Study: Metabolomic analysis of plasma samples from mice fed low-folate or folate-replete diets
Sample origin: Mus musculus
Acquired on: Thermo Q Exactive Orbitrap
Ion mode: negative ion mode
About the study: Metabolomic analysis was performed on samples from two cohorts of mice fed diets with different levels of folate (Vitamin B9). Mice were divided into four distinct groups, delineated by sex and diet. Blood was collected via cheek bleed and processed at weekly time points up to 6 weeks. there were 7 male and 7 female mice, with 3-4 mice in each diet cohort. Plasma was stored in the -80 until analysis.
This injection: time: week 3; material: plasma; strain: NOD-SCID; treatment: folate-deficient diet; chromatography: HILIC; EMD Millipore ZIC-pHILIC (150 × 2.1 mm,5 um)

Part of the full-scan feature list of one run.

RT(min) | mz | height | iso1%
10.71 | 404.943 | 3.4e4 | -
10.71 | 233.947 | 3.3e4 | -
10.73 | 212.021 | 3.5e4 | -
10.75 | 274.141 | 3.3e5 | 12
10.75 | 78.959 | 1.1e5 | -
10.75 | 296.123 | 8.8e4 | -
10.75 | 422.954 | 8.5e4 | -
10.75 | 100.041 | 3.6e4 | -
10.75 | 244.911 | 3.6e4 | -
10.77 | 188.987 | 9.4e4 | -
10.77 | 264.973 | 5.3e4 | -
10.77 | 185.010 | 4.3e4 | -
10.77 | 500.931 | 3.5e4 | -
10.79 | 372.972 | 1.6e5 | -
10.79 | 450.949 | 9.6e4 | -
10.79 | 468.959 | 8.6e4 | -
10.79 | 260.089 | 8.4e4 | -
10.79 | 239.035 | 7.1e4 | -
10.79 | 145.062 | 6.0e4 | -
10.79 | 335.063 | 5.0e4 | -
10.79 | 323.063 | 4.2e4 | -
10.79 | 546.937 | 4.1e4 | -
10.79 | 371.976 | 3.4e4 | -
10.81 | 229.012 | 1.5e5 | -
10.81 | 259.013 | 1.1e5 | -
10.81 | 223.046 | 9.3e4 | -
10.81 | 261.029 | 9.1e4 | -
10.81 | 199.025 | 8.3e4 | -
10.81 | 155.035 | 5.9e4 | -
10.81 | 167.998 | 5.8e4 | -
10.81 | 217.047 | 4.5e4 | -
10.81 | 325.079 | 3.6e4 | -
10.83 | 234.992 | 2.7e5 | -
10.83 | 298.025 | 1.3e5 | -
10.83 | 284.948 | 1.2e5 | -
10.83 | 225.008 | 7.9e4 | -
10.83 | 136.950 | 7.0e4 | -
10.83 | 109.030 | 4.2e4 | -
10.83 | 426.891 | 3.6e4 | -
10.83 | 201.052 | 3.1e4 | -
10.85 | 260.911 | 9.6e4 | -
10.85 | 288.997 | 6.2e4 | -
10.85 | 247.046 | 5.6e4 | -
10.85 | 340.877 | 5.1e4 | -
10.85 | 355.089 | 4.9e4 | -
10.85 | 314.959 | 4.3e4 | -
10.85 | 601.140 | 3.9e4 | -
10.85 | 374.960 | 3.9e4 | -
10.85 | 316.035 | 3.4e4 | -
10.85 | 254.929 | 3.3e4 | -
10.87 | 296.870 | 3.4e5 | -
10.87 | 139.007 | 3.4e5 | -
10.87 | 333.060 | 3.3e5 | 10
10.87 | 374.848 | 3.0e5 | 22
10.87 | 194.997 | 2.8e5 | -
10.87 | 392.858 | 1.9e5 | 18
10.87 | 330.954 | 1.3e5 | -
10.87 | 315.880 | 1.1e5 | -
10.87 | 255.913 | 1.1e5 | -
10.87 | 434.814 | 8.9e4 | 26
10.87 | 316.878 | 7.3e4 | -
10.87 | 156.937 | 6.4e4 | -
10.87 | 221.031 | 5.6e4 | -
10.87 | 265.148 | 5.3e4 | -
10.87 | 357.000 | 4.8e4 | -
10.87 | 256.918 | 4.7e4 | -
10.87 | 496.796 | 4.7e4 | -
10.87 | 307.008 | 4.7e4 | -
10.87 | 366.975 | 4.7e4 | -
10.87 | 96.973 | 4.6e4 | -
10.87 | 419.012 | 4.3e4 | -
10.87 | 516.814 | 3.3e4 | -
10.87 | 94.984 | 3.3e4 | -
10.87 | 178.941 | 3.2e4 | -
10.88 | 394.847 | 3.0e5 | 14
10.88 | 259.023 | 2.4e5 | -
10.88 | 412.870 | 8.4e4 | -
10.88 | 256.911 | 8.0e4 | -
10.88 | 332.891 | 6.8e4 | -
10.88 | 245.031 | 6.5e4 | -
10.88 | 454.814 | 5.7e4 | -
10.88 | 136.992 | 5.7e4 | -
10.88 | 238.899 | 5.6e4 | -
10.88 | 428.017 | 4.4e4 | -
10.88 | 297.870 | 3.4e4 | -
10.88 | 470.835 | 3.2e4 | -
10.90 | 292.924 | 3.4e5 | -
10.90 | 308.058 | 2.4e5 | -
10.90 | 158.926 | 2.0e5 | -
10.90 | 412.883 | 1.8e5 | -
10.90 | 414.847 | 1.7e5 | -
10.90 | 434.865 | 1.4e5 | -
10.90 | 167.002 | 1.3e5 | -
10.90 | 512.823 | 1.1e5 | -
10.90 | 135.945 | 8.2e4 | -
10.90 | 280.910 | 7.9e4 | -
10.90 | 237.903 | 7.8e4 | -
10.90 | 187.025 | 7.6e4 | -
10.90 | 285.019 | 7.3e4 | -
10.90 | 224.024 | 6.5e4 | -
